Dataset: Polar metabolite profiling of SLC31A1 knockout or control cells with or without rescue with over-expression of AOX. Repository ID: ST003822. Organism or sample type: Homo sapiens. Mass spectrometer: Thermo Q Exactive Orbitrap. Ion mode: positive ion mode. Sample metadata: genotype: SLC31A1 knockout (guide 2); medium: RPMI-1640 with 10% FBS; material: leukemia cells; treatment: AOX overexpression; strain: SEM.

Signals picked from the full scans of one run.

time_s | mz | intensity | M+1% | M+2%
422 | 506.149 | 5.9e4 | - | -
422 | 721.502 | 4.9e4 | - | -
422 | 150.027 | 4.5e4 | - | -
422 | 392.089 | 4.3e4 | - | -
424 | 327.070 | 8.6e4 | - | -
424 | 578.150 | 6.7e4 | - | -
424 | 163.111 | 6.4e4 | - | -
424 | 404.117 | 6.3e4 | - | -
424 | 391.123 | 5.3e4 | - | -
424 | 221.119 | 4.5e4 | - | -
424 | 408.149 | 4.1e4 | - | -
424 | 347.107 | 4.1e4 | - | -
425 | 190.107 | 2.7e5 | - | -
425 | 230.140 | 1.2e5 | - | -
425 | 485.070 | 1.1e5 | - | -
425 | 219.019 | 1.1e5 | - | -
425 | 244.094 | 8.3e4 | - | -
425 | 323.079 | 7.8e4 | - | -
425 | 420.149 | 7.1e4 | - | -
425 | 294.054 | 6.2e4 | - | -
425 | 221.017 | 5.8e4 | - | -
425 | 478.154 | 5.6e4 | - | -
425 | 195.088 | 5.5e4 | - | -
425 | 125.090 | 4.3e4 | - | -
427 | 71.068 | 1.9e5 | - | -
427 | 173.044 | 1.3e5 | - | -
427 | 121.087 | 9.9e4 | - | -
427 | 166.097 | 8.6e4 | - | -
427 | 388.105 | 7.5e4 | - | -
427 | 367.061 | 5.7e4 | - | -
427 | 191.034 | 5.3e4 | - | -
427 | 309.137 | 4.9e4 | - | -
427 | 778.510 | 4.8e4 | - | -
427 | 420.113 | 4.5e4 | - | -
427 | 142.123 | 4.3e4 | - | -
427 | 80.049 | 3.9e4 | - | -
428 | 490.155 | 1.6e5 | - | -
428 | 648.191 | 1.3e5 | - | -
428 | 217.118 | 1.1e5 | - | -
428 | 155.034 | 1.1e5 | - | -
428 | 389.122 | 9.6e4 | - | -
428 | 179.034 | 8.3e4 | - | -
428 | 144.138 | 7.9e4 | - | -
428 | 482.112 | 7.4e4 | - | -
428 | 87.044 | 7.0e4 | - | -
428 | 170.118 | 6.6e4 | - | -
428 | 290.087 | 6.5e4 | - | -
428 | 122.089 | 6.2e4 | - | -
428 | 199.060 | 6.1e4 | - | -
428 | 492.152 | 5.6e4 | - | -
428 | 647.194 | 5.1e4 | - | -
430 | 116.037 | 3.1e5 | - | -
430 | 209.044 | 2.6e5 | - | -
430 | 183.029 | 2.0e5 | - | -
430 | 152.047 | 1.9e5 | - | -
430 | 462.160 | 1.3e5 | - | -
430 | 389.030 | 1.3e5 | - | -
430 | 85.028 | 9.7e4 | - | -
430 | 499.067 | 9.2e4 | - | -
430 | 181.050 | 8.9e4 | - | -
430 | 149.044 | 8.8e4 | - | -
430 | 175.090 | 6.1e4 | - | -
430 | 313.143 | 5.9e4 | - | -
430 | 167.154 | 5.7e4 | - | -
430 | 131.082 | 5.4e4 | - | -
430 | 177.160 | 5.1e4 | - | -
430 | 547.128 | 4.8e4 | - | -
430 | 467.007 | 4.8e4 | - | -
431 | 555.110 | 2.6e5 | 25 | -
431 | 116.103 | 2.5e5 | - | -
431 | 279.071 | 2.1e5 | - | -
431 | 113.023 | 1.3e5 | - | -
431 | 158.092 | 9.7e4 | - | -
431 | 250.988 | 7.3e4 | - | -
431 | 349.038 | 6.9e4 | - | -
431 | 571.085 | 6.4e4 | - | -
431 | 412.143 | 6.3e4 | - | -
431 | 307.039 | 6.0e4 | - | -
431 | 577.092 | 5.3e4 | - | -
431 | 207.124 | 5.0e4 | - | -
433 | 141.018 | 1.9e5 | - | -
433 | 301.031 | 1.0e5 | - | -
433 | 169.061 | 9.2e4 | - | -
433 | 158.118 | 5.5e4 | - | -
433 | 227.183 | 5.0e4 | - | -
433 | 452.321 | 4.8e4 | - | -
434 | 399.068 | 1.2e5 | - | -
434 | 233.135 | 9.1e4 | - | -
434 | 515.119 | 8.0e4 | - | -
434 | 326.084 | 7.7e4 | - | -
434 | 118.065 | 7.4e4 | - | -
434 | 703.006 | 7.2e4 | - | -
434 | 84.064 | 6.7e4 | - | -
434 | 652.186 | 6.4e4 | - | -
434 | 271.062 | 6.3e4 | - | -
434 | 554.113 | 6.1e4 | - | -
434 | 290.269 | 5.3e4 | - | -
434 | 136.112 | 5.0e4 | - | -
436 | 347.096 | 3.4e5 | - | -
436 | 241.155 | 3.0e5 | - | -
436 | 377.087 | 1.0e5 | - | -
436 | 533.131 | 1.0e5 | - | -
436 | 453.173 | 7.3e4 | - | -
436 | 366.051 | 7.2e4 | - | -
436 | 184.108 | 6.1e4 | - | -
436 | 358.367 | 5.9e4 | - | -
436 | 340.122 | 5.2e4 | - | -
436 | 158.045 | 4.4e4 | - | -
436 | 322.132 | 4.4e4 | - | -
436 | 191.111 | 4.2e4 | - | -
436 | 380.089 | 4.2e4 | - | -
436 | 457.303 | 3.8e4 | - | -
437 | 147.044 | 2.2e5 | - | -
437 | 173.081 | 2.0e5 | - | -
437 | 189.123 | 1.6e5 | - | -
437 | 213.123 | 1.2e5 | - | -
437 | 461.358 | 9.5e4 | - | -
437 | 192.099 | 7.1e4 | - | -
437 | 444.378 | 6.8e4 | - | -
437 | 304.085 | 6.7e4 | - | -
437 | 129.092 | 5.8e4 | - | -
437 | 202.180 | 5.2e4 | - | -
437 | 91.054 | 5.1e4 | - | -
437 | 331.001 | 4.0e4 | - | -
437 | 237.169 | 3.9e4 | - | -
439 | 308.133 | 3.5e5 | - | -
439 | 187.071 | 3.3e5 | - | -
439 | 119.049 | 2.6e5 | - | -
439 | 367.048 | 2.4e5 | - | -
439 | 289.072 | 1.9e5 | - | -
439 | 144.096 | 1.6e5 | - | -
439 | 194.113 | 6.7e4 | - | -
439 | 428.092 | 6.3e4 | - | -
439 | 160.097 | 5.8e4 | - | -
439 | 263.190 | 4.7e4 | - | -
439 | 122.070 | 4.7e4 | - | -
439 | 114.055 | 4.5e4 | - | -
439 | 228.232 | 4.5e4 | - | -
440 | 156.075 | 3.1e5 | - | -
440 | 150.076 | 1.7e5 | - | -
440 | 153.066 | 1.2e5 | - | -
440 | 172.116 | 7.5e4 | - | -
440 | 399.144 | 6.3e4 | - | -
440 | 156.138 | 4.7e4 | - | -
440 | 179.082 | 4.1e4 | - | -
442 | 786.158 | 1.5e5 | 41 | -
442 | 318.117 | 9.3e4 | - | -
442 | 212.103 | 6.0e4 | - | -
442 | 467.008 | 4.3e4 | - | -
442 | 142.086 | 4.2e4 | - | -
443 | 128.071 | 3.0e5 | - | -
443 | 348.100 | 5.7e4 | - | -
443 | 162.040 | 4.6e4 | - | -
443 | 115.050 | 4.3e4 | - | -
445 | 327.102 | 1.3e5 | - | -
445 | 229.154 | 9.7e4 | - | -
445 | 170.045 | 3.9e4 | - | -
445 | 371.314 | 3.7e4 | - | -
446 | 122.081 | 1.9e5 | - | -
446 | 234.077 | 1.1e5 | - | -
446 | 201.051 | 8.3e4 | - | -
448 | 333.128 | 1.2e5 | - | -
448 | 233.113 | 1.0e5 | - | -
448 | 170.081 | 5.9e4 | - | -
449 | 302.086 | 1.1e5 | - | -
451 | 123.040 | 6.2e4 | - | -
451 | 303.118 | 5.9e4 | - | -
451 | 329.047 | 5.8e4 | - | -
451 | 152.071 | 5.3e4 | - | -
452 | 89.034 | 1.1e5 | - | -
452 | 261.108 | 9.3e4 | - | -
452 | 144.029 | 7.8e4 | - | -
452 | 130.123 | 6.2e4 | - | -
452 | 247.057 | 5.2e4 | - | -
452 | 261.144 | 4.2e4 | - | -
452 | 597.970 | 3.7e4 | - | -
452 | 133.069 | 3.4e4 | - | -
454 | 385.073 | 1.1e5 | - | -
454 | 318.080 | 7.6e4 | - | -
454 | 286.054 | 6.7e4 | - | -
454 | 319.112 | 6.5e4 | - | -
454 | 721.501 | 5.3e4 | - | -
454 | 231.030 | 4.8e4 | - | -
454 | 120.062 | 4.7e4 | - | -
454 | 415.008 | 4.2e4 | - | -
454 | 162.119 | 4.0e4 | - | -
455 | 345.080 | 1.8e5 | - | -
455 | 164.067 | 1.1e5 | - | -
455 | 443.078 | 7.4e4 | - | -
455 | 344.096 | 7.1e4 | - | -
455 | 469.094 | 6.4e4 | - | -
455 | 369.078 | 6.3e4 | - | -
455 | 288.107 | 4.7e4 | - | -
457 | 156.029 | 3.1e5 | - | -
457 | 230.113 | 1.8e5 | - | -
457 | 236.014 | 1.2e5 | - | -
457 | 390.102 | 9.5e4 | - | -
457 | 177.160 | 7.8e4 | - | -
457 | 466.154 | 6.1e4 | - | -
457 | 482.149 | 5.3e4 | - | -
